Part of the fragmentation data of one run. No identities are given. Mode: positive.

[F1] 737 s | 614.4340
175.111|25
372.182|67
390.189|129
391.187|62
392.189|31
502.313|308
503.315|97
612.455|26
612.551|25
614.440|999

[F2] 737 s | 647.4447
405.194|27
423.205|87
424.200|27
481.358|27
535.325|168
536.326|82
537.319|35
630.623|28
644.537|37
647.452|999

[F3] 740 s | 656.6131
144.102|64
195.807|30
215.148|47
446.380|30
447.388|31
546.317|47
653.486|42
653.531|34
654.378|49
656.618|999

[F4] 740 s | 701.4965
228.132|83
320.147|105
376.171|134
406.352|88
433.268|80
460.324|102
488.297|117
589.376|113
699.477|78
701.502|999

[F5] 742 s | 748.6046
231.177|86
250.010|84
383.195|81
488.409|111
745.498|94
745.576|166
745.594|152
746.552|177
746.602|116
748.605|999

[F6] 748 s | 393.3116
123.125|70
137.099|65
149.023|95
213.122|70
253.161|148
268.178|287
269.186|71
280.330|70
391.197|146
393.314|999

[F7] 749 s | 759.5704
236.149|251
480.370|72
496.367|144
498.379|231
500.395|161
502.410|241
535.323|90
647.443|246
648.450|90
759.575|999

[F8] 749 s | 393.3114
131.086|69
135.080|104
149.022|139
171.116|102
253.157|146
267.168|85
268.181|338
269.183|82
391.199|77
393.314|999

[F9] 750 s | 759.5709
236.149|447
474.379|100
480.370|108
496.364|131
498.379|430
500.393|193
502.411|507
647.443|182
757.544|144
759.578|999

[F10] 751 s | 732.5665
236.149|496
349.204|251
456.364|235
474.381|999
475.383|245
496.359|265
498.377|306
729.612|235
730.584|294
732.577|851

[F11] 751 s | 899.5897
342.176|235
349.127|216
388.178|319
406.182|248
607.254|289
626.261|351
842.572|394
897.581|238
897.621|472
899.584|999

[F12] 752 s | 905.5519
303.123|175
331.119|291
349.129|567
350.135|158
607.248|231
845.547|151
846.534|180
902.595|999
903.594|624
905.562|864

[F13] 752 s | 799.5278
135.083|79
278.236|82
322.209|83
394.766|84
519.293|204
521.308|101
522.296|78
797.568|94
797.641|166
799.531|999

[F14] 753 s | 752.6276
236.149|410
252.142|292
474.376|310
490.371|372
496.367|221
498.390|229
516.398|227
749.610|464
750.629|326
752.627|999

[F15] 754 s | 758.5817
184.077|187
236.150|536
252.152|139
480.366|205
496.361|269
497.373|159
498.381|298
502.404|212
754.616|169
758.588|999

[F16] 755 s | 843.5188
139.111|133
323.119|104
412.275|131
580.463|117
699.481|110
821.543|110
823.562|95
841.565|250
841.628|95
843.525|999

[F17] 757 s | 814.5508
259.096|408
277.106|446
293.171|338
305.101|316
323.108|999
362.162|357
756.538|576
759.504|844
811.605|313
814.556|990

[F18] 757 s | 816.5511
259.098|172
277.106|138
293.171|219
323.112|354
362.159|154
379.178|143
756.535|226
759.501|319
814.555|163
816.560|999

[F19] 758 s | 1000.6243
353.340|609
404.204|999
405.231|584
444.197|609
445.215|542
464.226|643
475.239|584
829.490|660
940.631|618
997.687|652

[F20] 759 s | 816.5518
259.097|101
277.107|205
287.093|141
295.118|101
323.112|192
380.176|101
644.414|104
756.539|143
759.501|235
816.557|999

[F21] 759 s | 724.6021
236.150|82
380.317|104
460.399|168
461.407|77
474.381|185
475.376|65
488.396|186
721.647|123
722.627|261
724.608|999

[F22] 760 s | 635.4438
353.123|34
354.383|41
365.200|34
521.304|100
522.318|39
523.321|104
524.326|85
632.446|46
633.432|341
635.448|999

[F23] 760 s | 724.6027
116.071|59
380.314|61
381.318|105
460.402|197
474.378|125
488.392|82
721.647|148
722.494|54
722.625|297
724.606|999

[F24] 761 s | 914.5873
378.188|97
390.196|108
400.173|127
418.187|238
640.292|83
854.572|167
855.577|191
857.575|87
912.661|89
914.597|999

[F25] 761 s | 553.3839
160.200|29
219.104|29
298.349|35
312.292|62
313.179|176
314.181|66
549.417|32
550.627|210
551.629|112
553.389|999

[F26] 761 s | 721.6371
116.071|205
236.147|256
378.295|210
380.315|554
460.399|381
461.405|300
474.372|491
488.391|250
719.630|792
721.643|999

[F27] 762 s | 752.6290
236.151|164
709.379|191
711.385|205
748.533|312
748.600|173
749.526|356
749.620|153
750.548|178
750.621|999
752.632|736

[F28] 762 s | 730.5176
235.094|270
251.090|240
279.084|999
297.095|259
474.379|231
561.337|553
673.463|579
726.615|339
728.613|233
730.521|578

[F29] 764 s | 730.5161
235.096|238
261.073|219
279.087|788
474.376|261
561.338|233
621.363|225
673.463|420
726.617|325
727.619|254
730.519|999

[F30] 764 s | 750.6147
406.332|186
488.393|212
500.393|195
688.509|158
709.381|176
711.380|141
747.657|140
748.529|700
748.610|423
750.622|999

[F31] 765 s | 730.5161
233.078|351
236.151|267
261.076|414
279.085|814
297.097|349
474.380|316
561.338|392
673.463|373
726.623|373
730.521|999

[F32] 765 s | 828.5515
260.159|117
288.162|120
295.116|113
306.170|142
374.158|198
656.414|204
768.536|159
770.544|225
826.584|130
828.555|999

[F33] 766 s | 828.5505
118.118|90
288.158|129
334.164|235
374.158|213
718.450|99
768.540|211
769.554|99
770.562|192
771.558|97
828.559|999

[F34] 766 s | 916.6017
321.131|175
332.189|98
360.179|142
378.193|122
579.260|89
854.569|146
855.577|95
856.590|142
914.598|776
916.609|999

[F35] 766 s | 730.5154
233.080|424
239.092|272
279.086|999
297.096|280
673.461|481
726.614|333
727.625|332
728.504|439
728.605|267
730.520|931

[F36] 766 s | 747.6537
116.075|92
406.331|276
488.398|132
495.291|93
709.379|999
710.383|364
711.376|255
744.558|81
745.589|144
747.659|450

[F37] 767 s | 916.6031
321.132|219
332.182|143
378.192|214
607.251|116
639.273|119
854.573|128
856.588|159
913.617|117
914.596|508
916.610|999

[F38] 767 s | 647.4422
190.123|90
229.063|73
286.142|89
350.164|78
475.300|79
535.323|139
587.422|75
628.597|72
645.476|82
647.445|999

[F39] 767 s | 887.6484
531.233|148
539.245|191
541.278|130
591.258|137
609.275|274
610.277|357
611.260|248
884.642|192
885.590|165
887.654|999

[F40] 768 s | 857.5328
146.117|226
181.118|114
195.138|119
199.133|109
227.161|145
315.066|91
801.545|107
854.571|110
855.656|106
857.537|999

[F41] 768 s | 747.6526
406.328|134
407.334|57
465.405|50
488.398|56
500.407|55
709.377|999
710.380|482
711.380|384
745.594|81
747.663|356

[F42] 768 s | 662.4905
308.182|156
336.175|75
420.309|123
550.371|111
593.534|78
658.621|122
659.416|100
659.620|106
660.467|151
662.498|999

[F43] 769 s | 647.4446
190.123|44
193.048|49
211.058|52
229.070|64
286.144|44
287.145|41
423.197|87
535.322|315
536.329|58
647.448|999

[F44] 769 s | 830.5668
277.109|76
295.117|93
332.149|90
334.164|129
374.156|103
658.416|93
768.538|96
770.550|105
828.558|739
830.573|999

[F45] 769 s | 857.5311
146.116|335
181.120|172
195.139|99
213.146|124
411.270|125
425.288|110
836.553|105
853.597|120
854.594|105
857.538|999

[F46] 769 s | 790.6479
236.146|264
478.352|108
480.398|110
496.360|163
528.416|129
530.443|291
531.440|167
787.547|138
788.633|237
790.653|999

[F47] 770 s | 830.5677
277.103|97
288.157|115
295.119|152
306.168|99
334.163|105
658.433|125
768.533|105
770.552|158
828.558|512
830.575|999

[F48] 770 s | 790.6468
144.097|145
236.146|264
478.340|115
496.362|242
497.361|152
530.441|463
531.448|172
787.542|128
788.629|174
790.653|999

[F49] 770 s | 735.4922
236.149|263
239.089|429
279.086|233
474.378|732
502.410|257
731.530|186
732.574|353
733.484|999
733.563|271
735.496|810

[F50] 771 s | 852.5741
181.122|610
195.136|999
199.133|532
209.152|425
213.146|572
227.164|619
411.274|569
835.553|696
836.551|662
852.577|725

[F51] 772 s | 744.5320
205.085|233
251.090|613
269.099|130
406.327|240
630.400|163
632.415|122
709.379|999
740.625|109
742.525|456
744.537|657

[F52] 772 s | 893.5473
146.118|155
539.242|999
540.241|310
541.241|136
615.267|122
889.564|91
889.659|150
890.665|116
891.557|111
893.553|433

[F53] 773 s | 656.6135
115.092|26
144.102|53
282.264|24
446.385|54
477.312|30
496.334|35
653.470|23
653.971|25
654.516|22
656.618|999

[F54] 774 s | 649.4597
213.078|166
291.114|60
305.173|66
477.317|90
478.323|56
535.322|97
537.337|81
589.447|108
647.449|546
649.465|999

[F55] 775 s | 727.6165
144.102|72
205.086|75
236.150|170
251.087|164
269.101|73
474.376|244
724.491|84
724.608|999
725.613|559
727.626|209

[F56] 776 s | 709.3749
144.100|111
236.150|653
366.303|119
410.367|119
454.350|224
472.364|999
473.368|410
474.376|164
707.627|264
709.377|194

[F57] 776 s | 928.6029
122.094|90
344.185|97
372.180|142
390.192|157
653.292|65
868.589|149
869.595|105
925.540|70
925.654|74
928.610|999

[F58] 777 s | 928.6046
326.181|87
344.186|92
372.180|107
390.189|216
391.200|78
868.594|129
869.606|127
870.599|62
925.666|66
928.613|999

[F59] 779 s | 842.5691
122.093|95
318.169|139
328.152|132
346.164|248
364.176|176
671.443|90
782.561|91
783.566|86
840.605|98
842.574|999

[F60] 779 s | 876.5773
533.256|65
534.259|117
535.260|49
592.271|55
593.275|209
594.281|264
595.282|98
872.580|999
873.583|801
874.582|207

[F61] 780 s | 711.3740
144.102|102
236.149|608
237.153|98
454.350|225
455.353|98
472.364|999
473.367|416
474.375|192
708.580|839
709.579|581

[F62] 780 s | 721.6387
116.072|75
121.103|67
135.115|54
144.105|68
336.327|69
380.316|580
381.317|176
439.388|139
719.629|112
721.647|999

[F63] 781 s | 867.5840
533.257|499
534.259|98
592.270|493
593.279|999
594.281|223
595.281|22

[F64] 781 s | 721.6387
116.068|137
265.258|94
366.300|51
378.297|48
380.316|529
381.268|56
381.318|122
439.390|99
719.632|97
721.647|999

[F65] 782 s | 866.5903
533.256|467
534.258|70
592.268|448
593.277|999
594.281|131

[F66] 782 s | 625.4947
236.237|130
264.270|159
264.314|78
340.356|79
604.603|79
605.601|241
622.647|52
623.452|191
625.500|999

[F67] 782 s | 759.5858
122.096|491
162.129|578
236.153|783
498.380|502
502.411|485
756.546|614
757.016|806
757.487|578
757.569|999
759.592|941

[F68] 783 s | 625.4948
236.240|39
265.272|32
282.275|39
340.369|49
604.599|82
605.452|50
622.430|37
622.644|50
623.472|53
625.503|999

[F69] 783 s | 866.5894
181.122|23
199.133|26
227.165|28
533.256|437
534.258|64
592.270|436
593.278|999
594.280|146
849.579|26
866.598|45

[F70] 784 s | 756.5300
122.095|156
236.147|147
256.135|131
320.149|416
711.382|432
712.381|306
752.640|141
753.641|175
754.622|216
756.539|999

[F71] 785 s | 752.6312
251.091|78
317.172|79
320.147|150
696.518|88
709.381|999
710.387|446
711.382|756
712.380|262
750.625|332
752.639|266

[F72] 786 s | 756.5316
302.139|136
320.150|349
321.155|86
584.393|172
644.411|133
696.519|216
697.523|94
712.382|87
754.627|128
756.541|999

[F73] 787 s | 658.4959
207.066|140
225.075|550
434.253|92
489.318|134
546.377|144
547.375|128
549.336|101
601.446|122
656.619|731
658.502|999

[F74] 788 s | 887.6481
531.239|221
532.225|162
547.243|167
549.246|218
607.257|181
608.258|229
609.269|276
610.271|169
885.553|647
887.660|999

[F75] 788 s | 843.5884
213.150|187
318.167|174
346.163|784
347.165|188
364.172|282
761.606|196
762.597|183
783.586|548
784.579|228
843.592|999

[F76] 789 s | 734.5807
236.147|452
320.147|471
472.360|316
474.376|999
475.377|443
494.345|280
500.389|440
575.420|299
732.574|980
734.587|709

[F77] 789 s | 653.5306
225.073|522
264.260|217
282.131|391
446.386|314
467.336|519
544.364|457
620.608|225
638.600|265
650.438|325
653.536|999

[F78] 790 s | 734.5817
144.110|199
236.150|337
456.371|216
472.368|400
474.378|638
475.379|230
500.395|288
575.425|213
732.575|407
734.591|999

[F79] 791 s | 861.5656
139.111|357
143.069|144
181.123|166
195.138|999
213.149|747
227.163|277
425.291|250
637.436|149
849.575|332
861.565|162

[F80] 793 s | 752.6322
236.150|169
488.397|174
644.413|161
709.384|142
710.393|133
711.382|214
748.671|146
749.663|140
750.623|740
752.640|999

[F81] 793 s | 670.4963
141.110|63
193.089|60
311.294|81
446.257|112
558.380|310
559.366|109
559.387|105
630.370|59
668.634|155
670.506|999

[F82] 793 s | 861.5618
139.111|355
143.069|230
153.131|174
195.138|999
213.149|998
227.165|170
425.290|323
637.436|182
849.574|318
861.573|230

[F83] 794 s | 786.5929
236.153|999
257.161|314
308.147|384
474.379|318
478.363|318
496.363|454
512.433|334
530.442|689
531.445|388
783.663|322

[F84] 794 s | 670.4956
334.127|65
446.255|54
558.382|184
559.386|90
650.664|60
668.619|86
668.657|180
670.499|999

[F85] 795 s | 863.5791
139.111|150
143.071|192
153.127|160
195.138|984
196.140|111
213.149|999
425.292|367
637.433|276
849.575|348
850.581|180

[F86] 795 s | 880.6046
181.122|301
195.138|416
199.129|315
213.149|368
227.165|999
547.234|953
607.256|645
863.591|560
864.605|358
880.615|772

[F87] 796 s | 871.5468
139.112|104
195.137|264
196.141|70
213.147|292
214.151|78
425.290|97
593.277|79
850.575|71
867.596|58
871.557|999

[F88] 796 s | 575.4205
351.182|87
463.301|127
475.336|35
493.031|51
572.510|51
573.416|94
573.475|40
575.428|999

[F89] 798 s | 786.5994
236.148|797
474.374|210
496.358|478
498.365|250
499.378|190
530.438|999
531.443|187
556.420|238
784.604|218
786.608|230

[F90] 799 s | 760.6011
236.149|555
480.366|169
498.378|905
499.381|207
500.393|253
502.409|150
756.539|90
757.571|151
758.581|172
760.607|999

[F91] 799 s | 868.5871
139.112|200
195.138|661
213.149|999
214.152|202
425.290|303
637.430|158
849.570|247
850.580|170
866.599|394
868.597|107

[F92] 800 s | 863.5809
139.113|249
153.128|206
195.138|631
213.148|999
227.162|311
425.287|521
439.309|215
849.572|253
861.567|659
863.584|519

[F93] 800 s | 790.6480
236.151|297
478.351|98
496.369|192
512.433|73
530.443|288
531.449|176
787.617|102
788.577|83
788.636|92
790.655|999

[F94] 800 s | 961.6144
331.116|109
349.128|235
350.139|102
367.136|113
370.167|161
406.182|102
902.604|109
958.663|494
959.665|491
961.626|999

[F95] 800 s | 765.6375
236.149|333
341.307|119
484.391|110
499.390|198
500.395|214
502.409|190
761.617|367
762.619|175
763.619|177
765.645|999

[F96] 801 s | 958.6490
285.108|140
331.122|172
349.132|220
367.138|133
847.532|141
898.644|166
899.649|126
955.627|122
956.643|229
958.660|999

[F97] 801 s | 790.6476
236.149|352
496.361|144
514.426|64
530.444|330
531.444|203
786.618|62
786.687|59
787.609|96
788.645|86
790.655|999

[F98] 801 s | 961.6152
239.106|189
303.123|143
331.121|156
349.130|321
350.133|172
406.192|212
901.593|122
958.655|785
959.665|656
961.625|999

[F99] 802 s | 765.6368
236.149|425
498.376|349
499.381|203
500.395|368
502.411|301
503.411|149
761.611|449
762.620|420
763.519|349
765.644|999

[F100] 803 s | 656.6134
111.118|33
144.102|58
162.114|35
283.279|25
376.251|27
428.384|30
446.388|27
447.384|28
654.692|25
656.620|999

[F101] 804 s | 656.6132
111.116|35
142.068|25
143.142|27
211.241|26
376.253|31
429.370|31
446.381|34
447.378|44
530.398|30
656.618|999

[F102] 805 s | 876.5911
153.127|213
181.121|250
195.138|773
209.154|416
213.148|999
227.163|687
425.288|276
439.304|239
863.586|414
864.585|205

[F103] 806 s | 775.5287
267.086|97
285.097|115
488.431|71
516.395|56
663.404|198
717.516|56
718.529|60
773.542|72
773.613|55
775.533|999

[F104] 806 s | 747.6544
291.266|127
406.330|422
407.338|130
408.353|134
469.273|281
488.391|137
709.381|296
710.387|127
745.562|161
747.656|999

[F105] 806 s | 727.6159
236.148|209
462.396|100
470.374|112
474.372|230
488.396|194
723.653|127
724.605|999
725.514|96
725.611|687
727.622|397

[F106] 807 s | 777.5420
221.083|121
267.090|236
285.096|121
495.292|174
663.404|201
774.620|164
775.529|914
775.617|130
775.668|164
777.547|999

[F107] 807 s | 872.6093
305.102|283
323.108|522
362.152|204
533.251|179
593.275|286
595.253|307
596.255|150
815.558|282
870.604|404
872.621|999

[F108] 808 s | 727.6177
132.100|128
236.149|148
474.377|194
488.396|138
490.370|120
724.609|999
725.513|158
725.536|141
725.609|979
727.618|480

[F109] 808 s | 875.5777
195.138|664
209.154|205
213.149|679
227.164|480
305.101|224
323.114|435
863.591|165
872.622|398
873.621|410
875.586|999

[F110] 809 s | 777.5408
265.073|122
267.083|186
495.289|94
514.418|105
663.408|115
664.410|97
774.632|107
775.533|759
775.631|179
777.549|999

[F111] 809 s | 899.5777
195.138|182
211.158|105
213.150|199
227.163|251
228.171|183
439.304|211
606.288|115
877.606|123
896.644|212
899.586|999

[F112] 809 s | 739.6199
236.152|312
456.370|234
474.378|616
475.377|202
500.398|247
735.600|331
736.504|136
736.609|444
737.605|309
739.627|999

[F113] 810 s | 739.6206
236.148|256
474.378|396
475.383|234
482.390|131
489.360|141
500.395|149
735.597|356
736.599|395
736.665|205
739.629|999

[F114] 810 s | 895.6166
139.111|315
195.139|779
209.154|703
213.150|562
227.164|999
228.168|284
439.304|767
665.463|221
877.601|908
878.608|491

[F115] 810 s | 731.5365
236.149|654
456.371|226
474.379|999
475.386|226
478.353|232
496.363|544
498.378|263
727.627|210
728.608|295
729.602|189

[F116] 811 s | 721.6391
116.070|88
265.252|86
278.138|121
324.145|110
380.317|455
381.315|148
439.388|87
608.419|150
719.626|92
721.646|999

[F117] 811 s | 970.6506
326.176|114
400.182|244
418.186|149
419.188|125
682.421|86
798.515|86
910.644|166
911.636|98
967.711|106
970.656|999

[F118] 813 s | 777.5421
267.088|108
337.268|68
497.306|286
498.373|80
521.310|126
774.565|72
774.632|164
775.535|475
775.633|125
777.548|999

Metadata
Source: Cyanobacteria
Acquired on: maXis
Preparation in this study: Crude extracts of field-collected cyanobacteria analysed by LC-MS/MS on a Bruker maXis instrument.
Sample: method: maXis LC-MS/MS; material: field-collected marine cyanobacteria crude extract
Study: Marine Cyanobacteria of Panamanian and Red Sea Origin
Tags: cyanobacteria
